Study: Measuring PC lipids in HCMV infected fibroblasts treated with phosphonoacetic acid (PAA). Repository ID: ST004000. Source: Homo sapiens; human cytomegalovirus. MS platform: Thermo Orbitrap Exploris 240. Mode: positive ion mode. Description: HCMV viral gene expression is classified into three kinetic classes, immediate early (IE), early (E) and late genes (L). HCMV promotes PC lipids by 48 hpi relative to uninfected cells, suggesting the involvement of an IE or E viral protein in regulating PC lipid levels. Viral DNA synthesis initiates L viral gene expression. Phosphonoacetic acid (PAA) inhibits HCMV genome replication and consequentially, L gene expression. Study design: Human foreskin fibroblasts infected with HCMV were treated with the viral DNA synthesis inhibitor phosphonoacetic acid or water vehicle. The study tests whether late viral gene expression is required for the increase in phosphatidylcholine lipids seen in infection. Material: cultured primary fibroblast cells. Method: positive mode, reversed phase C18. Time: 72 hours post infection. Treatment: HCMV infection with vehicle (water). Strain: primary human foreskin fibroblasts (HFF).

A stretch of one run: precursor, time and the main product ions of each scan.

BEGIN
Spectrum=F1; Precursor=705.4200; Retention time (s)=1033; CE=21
m/z	Abund [%]
212.2291	86
375.8418	99
380.4151	100
END

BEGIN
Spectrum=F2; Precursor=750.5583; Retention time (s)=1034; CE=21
m/z	Abund [%]
88.1120	100
750.5584	53
END

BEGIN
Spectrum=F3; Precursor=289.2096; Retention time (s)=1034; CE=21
m/z	Abund [%]
88.1120	100
96.0026	13
110.0159	14
128.1334	13
137.8415	15
148.9605	13
256.9541	13
END

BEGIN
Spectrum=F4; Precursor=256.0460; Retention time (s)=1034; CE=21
m/z	Abund [%]
88.0755	7
174.1059	7
194.0091	61
256.0459	100
END

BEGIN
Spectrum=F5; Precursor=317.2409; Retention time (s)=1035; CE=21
m/z	Abund [%]
53.0603	8
102.1277	100
109.0569	7
167.8564	7
END

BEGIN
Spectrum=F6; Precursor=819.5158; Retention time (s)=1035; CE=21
m/z	Abund [%]
95.0736	34
123.9759	37
156.1746	100
160.0954	36
163.0203	37
173.9046	34
174.1017	35
199.9582	37
401.2417	37
518.8159	37
562.1989	37
741.2737	39
END

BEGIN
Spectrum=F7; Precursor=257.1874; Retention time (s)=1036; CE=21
m/z	Abund [%]
102.1411	1
116.8561	1
185.1517	1
195.0126	3
196.0057	1
202.0656	1
203.0970	1
257.1875	100
END

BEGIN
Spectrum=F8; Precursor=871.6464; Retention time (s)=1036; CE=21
m/z	Abund [%]
147.0854	13
209.2011	100
265.1680	13
332.2282	13
END

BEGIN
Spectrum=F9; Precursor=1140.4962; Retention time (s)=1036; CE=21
m/z	Abund [%]
123.0687	64
373.9670	69
460.7034	69
630.3661	71
1135.0804	100
END

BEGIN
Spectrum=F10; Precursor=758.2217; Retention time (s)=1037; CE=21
m/z	Abund [%]
149.0448	8
202.0888	6
221.0840	8
225.0430	5
281.0508	17
299.0613	26
341.0184	8
344.9767	4
355.0706	11
359.0285	13
415.0365	12
429.0878	10
503.1077	11
758.2216	100
END

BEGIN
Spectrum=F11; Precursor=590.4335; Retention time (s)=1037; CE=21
m/z	Abund [%]
74.0424	11
102.1277	100
167.1138	13
170.9940	13
198.8603	13
218.0452	12
369.3526	14
391.2745	12
406.8768	15
590.4327	32
END

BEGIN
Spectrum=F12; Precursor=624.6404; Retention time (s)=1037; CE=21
m/z	Abund [%]
66.0826	15
74.0875	14
88.1120	100
125.1110	18
126.0029	14
148.0143	14
174.8032	14
296.8333	15
318.2032	16
447.8901	15
513.2578	28
540.9881	16
569.3214	23
618.2572	17
END
